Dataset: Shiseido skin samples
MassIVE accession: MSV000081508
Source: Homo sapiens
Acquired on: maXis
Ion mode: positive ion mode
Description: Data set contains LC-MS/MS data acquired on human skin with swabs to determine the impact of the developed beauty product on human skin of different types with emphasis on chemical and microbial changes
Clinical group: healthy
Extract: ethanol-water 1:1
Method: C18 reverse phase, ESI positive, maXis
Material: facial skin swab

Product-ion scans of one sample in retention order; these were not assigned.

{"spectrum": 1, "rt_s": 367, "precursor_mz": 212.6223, "mz": [85.103,97.099,111.114,130.093,131.998,173.019,181.101,184.935,191.049,195.128], "rel": [0.437,0.484,0.389,0.317,1.000,0.567,0.548,0.310,0.385,0.548]}

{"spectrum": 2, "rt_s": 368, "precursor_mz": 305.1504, "mz": [76.042,95.087,96.092,173.149,236.901,299.208,301.205,303.189,303.223,305.154], "rel": [0.106,0.065,0.074,0.051,0.049,0.060,0.058,0.066,0.059,1.000]}

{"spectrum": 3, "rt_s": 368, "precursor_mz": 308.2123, "mz": [251.088,258.937,265.076,285.111,288.985,290.888,306.064,306.152], "rel": [0.662,0.743,0.544,0.449,0.559,0.588,0.655,1.000]}

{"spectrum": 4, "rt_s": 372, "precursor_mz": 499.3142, "mz": [89.061,117.089,133.085,166.058,195.794,197.108,205.143,227.202,460.998,497.316], "rel": [0.136,0.140,0.110,0.072,0.093,0.073,0.101,0.081,0.080,1.000]}

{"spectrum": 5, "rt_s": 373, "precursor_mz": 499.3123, "mz": [83.085,117.088,133.082,147.103,161.114,177.108,263.185,488.530,496.395,497.319], "rel": [0.176,0.243,0.416,0.191,0.134,0.143,0.208,0.136,0.288,1.000]}

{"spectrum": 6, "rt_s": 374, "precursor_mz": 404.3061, "mz": [158.114,222.183,235.254,270.243,296.864,337.250,349.255,386.877,387.167,388.893], "rel": [0.323,0.534,0.338,1.000,0.344,0.301,0.336,0.368,0.510,0.376]}

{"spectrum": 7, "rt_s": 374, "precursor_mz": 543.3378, "mz": [196.088,204.774,222.204,233.072,240.110,255.232,356.800,370.896,437.871,522.306], "rel": [0.643,0.844,0.838,0.688,0.838,1.000,0.656,0.760,0.721,0.838]}

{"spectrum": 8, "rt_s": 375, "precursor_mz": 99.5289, "mz": [88.024,88.526,90.523,90.612,90.678,91.029,99.530], "rel": [0.320,0.255,0.260,0.058,0.030,0.258,1.000]}

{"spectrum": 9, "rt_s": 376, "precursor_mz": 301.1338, "mz": [137.120,141.122,166.129,217.067,275.149,276.160,279.179,281.177,283.169,293.166], "rel": [0.199,0.193,0.209,0.153,1.000,0.378,0.193,0.175,0.196,0.291]}

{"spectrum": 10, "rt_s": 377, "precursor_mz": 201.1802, "mz": [107.081,131.105,149.129,149.149,167.014,177.950,183.174,191.033,201.182], "rel": [0.266,0.270,0.224,0.329,0.164,0.247,0.247,0.043,1.000]}

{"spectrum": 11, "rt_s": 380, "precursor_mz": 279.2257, "mz": [93.070,106.034,107.086,149.091,167.110,220.207,233.225,260.914,261.223,262.217], "rel": [0.567,0.229,1.000,0.212,0.238,0.287,0.229,0.281,0.539,0.266]}

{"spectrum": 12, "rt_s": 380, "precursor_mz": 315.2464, "mz": [111.078,121.101,123.113,132.102,135.115,205.194,206.193,223.206,224.208,297.243], "rel": [0.318,0.534,0.238,0.243,0.290,0.609,0.207,1.000,0.188,0.549]}

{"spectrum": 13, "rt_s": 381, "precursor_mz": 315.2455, "mz": [93.072,103.036,107.082,108.087,111.083,149.132,205.190,223.208,233.230,297.241], "rel": [0.266,0.201,0.199,0.210,0.216,0.277,0.577,1.000,0.173,0.666]}

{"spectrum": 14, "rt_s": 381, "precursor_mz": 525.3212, "mz": [133.086,163.045,177.111,243.121,373.215,381.703,384.243,461.236,466.466,523.346], "rel": [0.770,0.576,0.905,0.550,1.000,0.702,0.554,0.576,0.613,0.608]}

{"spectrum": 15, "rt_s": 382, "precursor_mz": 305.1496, "mz": [167.084,247.106,255.867,270.910,286.900,287.253], "rel": [1.000,0.246,0.942,0.768,0.478,0.797]}

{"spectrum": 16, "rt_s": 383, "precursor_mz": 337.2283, "mz": [161.060,193.979,236.868,256.096,275.851,301.069,302.865,308.893,319.228,329.882], "rel": [0.545,0.973,0.554,0.827,0.654,0.928,0.645,1.000,0.782,0.728]}

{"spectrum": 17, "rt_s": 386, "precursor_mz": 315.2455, "mz": [112.122,121.101,122.101,205.193,206.201,223.204,224.208,241.216,297.241,298.243], "rel": [0.094,0.136,0.080,0.905,0.155,1.000,0.123,0.238,0.432,0.077]}

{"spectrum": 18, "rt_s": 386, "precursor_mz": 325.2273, "mz": [183.075,184.073,185.064,233.069,259.167,277.155,283.269,304.231,315.931,323.253], "rel": [1.000,0.243,0.207,0.186,0.207,0.222,0.201,0.220,0.209,0.297]}

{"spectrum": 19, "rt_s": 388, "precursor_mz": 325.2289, "mz": [133.088,134.079,183.075,213.091,283.160,301.172,308.914,309.178,323.210,325.230], "rel": [0.336,0.215,0.234,0.287,0.264,0.287,0.253,0.273,0.242,1.000]}

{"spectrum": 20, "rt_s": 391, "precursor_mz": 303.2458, "mz": [85.100,95.085,109.102,137.133,211.204,212.205,283.155,285.241,286.243,301.167], "rel": [0.070,0.231,0.095,0.078,1.000,0.132,0.157,0.942,0.152,0.121]}

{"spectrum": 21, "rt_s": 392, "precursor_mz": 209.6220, "mz": [81.079,97.063,121.103,141.126,151.054,167.023,185.047,189.113,191.018,191.176], "rel": [0.493,0.348,0.286,0.406,0.355,1.000,0.377,0.323,0.286,0.594]}

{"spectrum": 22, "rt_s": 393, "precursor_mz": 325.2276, "mz": [145.017,179.166,249.265,265.149,283.148,289.174,301.171,304.236,307.182,325.231], "rel": [0.041,0.043,0.064,0.044,0.057,0.047,0.051,0.047,0.043,1.000]}

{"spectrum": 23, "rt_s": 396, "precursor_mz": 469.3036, "mz": [103.062,121.107,189.061,205.192,232.216,262.118,398.240,400.466,416.993,443.262], "rel": [0.817,0.761,0.690,0.930,0.634,0.690,1.000,0.852,0.648,0.655]}

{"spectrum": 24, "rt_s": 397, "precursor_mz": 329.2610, "mz": [81.070,109.102,185.149,199.169,219.210,237.219,238.224,255.230,289.169,311.254], "rel": [0.089,0.086,0.114,0.101,0.353,1.000,0.135,0.156,0.154,0.378]}

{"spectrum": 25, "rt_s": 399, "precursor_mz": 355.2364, "mz": [121.100,177.133,191.999,199.181,219.231,251.909,261.215,274.122,312.197,329.189], "rel": [0.637,0.848,0.829,1.000,0.728,0.980,0.818,0.667,0.818,0.687]}

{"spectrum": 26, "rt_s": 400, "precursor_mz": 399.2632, "mz": [80.939,175.149,278.225,281.056,299.187,308.898,314.830,317.196,370.047,399.269], "rel": [0.030,0.036,0.025,0.034,0.046,0.029,0.028,0.053,0.033,1.000]}

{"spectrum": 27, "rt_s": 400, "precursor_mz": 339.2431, "mz": [118.077,119.083,125.094,181.155,293.175,297.238,329.088,330.386,337.242,339.247], "rel": [0.112,0.089,0.069,0.075,0.086,0.059,0.082,0.080,0.070,1.000]}

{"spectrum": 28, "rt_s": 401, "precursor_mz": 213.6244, "mz": [98.978,111.081,121.103,130.997,139.112,149.013,167.021,194.127,202.119,211.131], "rel": [0.266,0.272,0.875,0.281,0.318,0.287,1.000,0.303,0.364,0.281]}

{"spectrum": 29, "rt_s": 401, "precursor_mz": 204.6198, "mz": [93.070,97.103,148.993,149.011,151.050,166.017,167.023,185.032,193.206], "rel": [0.334,0.351,0.302,1.000,0.273,0.293,0.701,0.170,0.055]}

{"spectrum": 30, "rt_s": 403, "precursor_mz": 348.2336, "mz": [135.111,202.119,237.219,309.165,311.192,311.254,322.875,329.268,346.246,348.236], "rel": [0.223,0.323,0.512,0.247,1.000,0.332,0.226,0.311,0.351,0.384]}

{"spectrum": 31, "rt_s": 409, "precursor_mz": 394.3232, "mz": [162.993,190.005,218.096,226.137,259.090,348.337,375.313,391.715,392.310,394.327], "rel": [0.153,0.208,0.176,0.185,0.159,0.155,0.148,0.179,0.142,1.000]}

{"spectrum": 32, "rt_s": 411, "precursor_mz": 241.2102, "mz": [95.084,97.064,123.116,135.117,149.131,163.147,177.165,185.163,205.196,223.205], "rel": [0.134,0.089,0.097,0.148,0.218,0.088,0.083,0.078,0.551,1.000]}

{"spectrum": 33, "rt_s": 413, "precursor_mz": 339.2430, "mz": [93.069,141.072,171.031,217.038,255.111,315.179,315.877,316.196,337.139,337.305], "rel": [0.611,0.490,0.497,0.530,0.618,1.000,0.477,0.732,0.477,0.483]}

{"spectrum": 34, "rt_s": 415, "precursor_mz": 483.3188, "mz": [133.087,155.102,158.987,163.145,190.118,322.329,323.125,476.357,481.309,481.378], "rel": [1.000,0.615,0.604,0.643,0.709,0.890,0.522,0.659,0.522,0.527]}

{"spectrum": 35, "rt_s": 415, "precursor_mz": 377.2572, "mz": [177.112,240.104,293.089,301.210,308.197,311.955,319.212,336.339,342.998,345.115], "rel": [0.942,0.644,0.677,0.958,1.000,0.512,0.463,0.719,0.537,0.636]}

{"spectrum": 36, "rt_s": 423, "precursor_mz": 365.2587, "mz": [197.036,218.089,278.102,284.167,304.971,305.125,323.150,337.215,341.169,357.198], "rel": [0.485,1.000,0.757,0.647,0.757,0.859,0.697,0.657,0.707,0.707]}

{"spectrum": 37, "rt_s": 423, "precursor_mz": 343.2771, "mz": [97.101,135.122,138.139,182.159,209.069,233.223,233.251,251.236,252.238,325.270], "rel": [0.130,0.103,0.157,0.095,0.101,0.387,0.091,1.000,0.159,0.494]}

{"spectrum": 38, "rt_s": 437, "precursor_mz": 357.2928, "mz": [103.041,123.124,165.208,265.254,283.262,335.226,339.286,340.301,341.130,355.280], "rel": [0.203,0.264,0.201,0.726,0.518,0.251,1.000,0.269,0.287,0.419]}

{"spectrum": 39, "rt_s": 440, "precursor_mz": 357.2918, "mz": [95.085,121.100,191.183,247.240,248.245,265.250,266.252,283.261,339.289,340.296], "rel": [0.237,0.109,0.076,0.184,0.100,1.000,0.151,0.106,0.618,0.132]}

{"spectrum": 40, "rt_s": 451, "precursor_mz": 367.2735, "mz": [189.064,199.036,215.052,234.069,271.195,283.259,300.883,320.890,325.169,331.297], "rel": [1.000,0.682,0.964,0.637,0.891,0.891,0.728,0.600,0.573,0.855]}

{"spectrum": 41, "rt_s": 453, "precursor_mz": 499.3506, "mz": [97.101,133.089,162.137,183.099,235.245,262.186,272.155,363.202,496.374,497.342], "rel": [0.621,0.806,0.879,0.572,1.000,0.452,0.242,0.419,0.532,0.395]}

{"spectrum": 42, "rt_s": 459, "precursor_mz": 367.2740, "mz": [123.114,147.050,265.265,309.281,311.188,335.285,339.092,342.875,365.277,367.278], "rel": [0.073,0.077,0.100,0.180,0.067,0.067,0.065,0.118,0.069,1.000]}

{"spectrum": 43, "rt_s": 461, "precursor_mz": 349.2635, "mz": [188.863,191.004,326.972,331.308,341.090,347.286,349.266], "rel": [0.194,0.228,0.209,0.374,0.209,0.141,1.000]}

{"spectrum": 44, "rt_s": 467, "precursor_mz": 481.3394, "mz": [142.983,210.989,259.121,284.951,293.064,425.047,438.191,463.254,479.336,481.346], "rel": [0.017,0.026,0.018,0.017,0.018,0.012,0.025,0.018,0.014,1.000]}

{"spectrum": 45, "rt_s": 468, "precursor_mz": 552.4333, "mz": [281.004,297.277,298.288,299.287,306.914,311.291,429.355,535.420,536.423,538.000], "rel": [0.061,1.000,0.153,0.123,0.061,0.214,0.075,0.209,0.148,0.079]}

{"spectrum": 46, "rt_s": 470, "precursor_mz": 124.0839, "mz": [123.965,124.036,124.085,124.106], "rel": [0.052,0.075,1.000,0.117]}

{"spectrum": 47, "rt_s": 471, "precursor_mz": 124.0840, "mz": [123.087,124.033,124.086], "rel": [0.133,0.074,1.000]}

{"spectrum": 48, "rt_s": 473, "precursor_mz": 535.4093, "mz": [151.095,166.087,264.852,297.279,311.295,312.295,377.214,385.317,429.363,481.337], "rel": [0.056,0.088,0.075,0.575,1.000,0.372,0.064,0.058,0.232,0.063]}

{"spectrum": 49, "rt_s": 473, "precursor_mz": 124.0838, "mz": [123.090,124.035,124.086,124.231,124.391], "rel": [0.133,0.089,1.000,0.016,0.031]}

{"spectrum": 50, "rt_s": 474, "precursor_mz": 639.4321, "mz": [181.099,311.294,312.292,327.195,338.309,533.526,556.055,623.385,623.488,624.482], "rel": [0.356,1.000,0.432,0.294,0.308,0.408,0.388,0.415,0.342,0.481]}

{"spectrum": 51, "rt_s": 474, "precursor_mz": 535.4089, "mz": [207.122,263.137,267.284,297.280,311.292,312.296,348.913,367.807,533.336,535.416], "rel": [0.142,0.112,0.102,0.764,1.000,0.275,0.108,0.099,0.125,0.154]}

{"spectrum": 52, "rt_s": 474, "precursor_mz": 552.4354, "mz": [119.958,297.278,298.280,311.295,361.120,363.341,535.423,537.003,538.003,552.439], "rel": [0.164,1.000,0.826,0.865,0.171,0.195,0.351,0.288,0.171,0.462]}

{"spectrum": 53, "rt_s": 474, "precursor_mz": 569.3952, "mz": [89.059,133.085,147.100,173.133,262.796,311.293,313.288,421.254,463.247,569.402], "rel": [0.040,0.079,0.035,0.035,0.036,0.105,0.040,0.039,0.046,1.000]}

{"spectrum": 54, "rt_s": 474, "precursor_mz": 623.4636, "mz": [133.083,283.267,298.164,310.289,311.290,311.334,312.295,355.312,446.703,510.876], "rel": [0.202,0.307,0.201,0.185,1.000,0.197,0.232,0.228,0.180,0.178]}

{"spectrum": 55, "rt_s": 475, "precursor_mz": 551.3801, "mz": [133.083,297.278,311.298,338.934,478.667,510.967,515.472,535.410,536.702,536.990], "rel": [0.508,0.959,1.000,0.224,0.229,0.245,0.310,0.281,0.250,0.375]}

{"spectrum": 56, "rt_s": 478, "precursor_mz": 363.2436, "mz": [90.978,139.999,185.884,226.953,251.124,300.883,340.699], "rel": [0.820,0.350,0.428,0.820,1.000,0.386,0.247]}

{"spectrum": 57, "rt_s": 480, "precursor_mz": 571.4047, "mz": [225.054,286.178,394.724,417.224,528.684,554.711,556.754,568.018,569.299,569.389], "rel": [0.465,0.433,0.535,0.498,0.439,0.406,0.551,0.604,0.647,1.000]}

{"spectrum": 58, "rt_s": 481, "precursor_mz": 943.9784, "mz": [89.061,251.138,283.282,372.227,620.553,698.603,727.497,814.519,818.990,943.986], "rel": [0.083,0.103,0.087,0.089,0.076,0.078,0.072,0.078,0.081,1.000]}

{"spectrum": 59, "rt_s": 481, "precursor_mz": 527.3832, "mz": [90.979,177.105,193.922,227.973,290.922,398.722,500.903,509.412,525.392,527.389], "rel": [0.076,0.060,0.084,0.046,0.086,0.053,0.049,0.050,0.070,1.000]}

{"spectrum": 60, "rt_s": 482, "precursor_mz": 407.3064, "mz": [303.800,344.809,350.725,373.245,407.311], "rel": [0.058,0.033,0.085,0.031,1.000]}
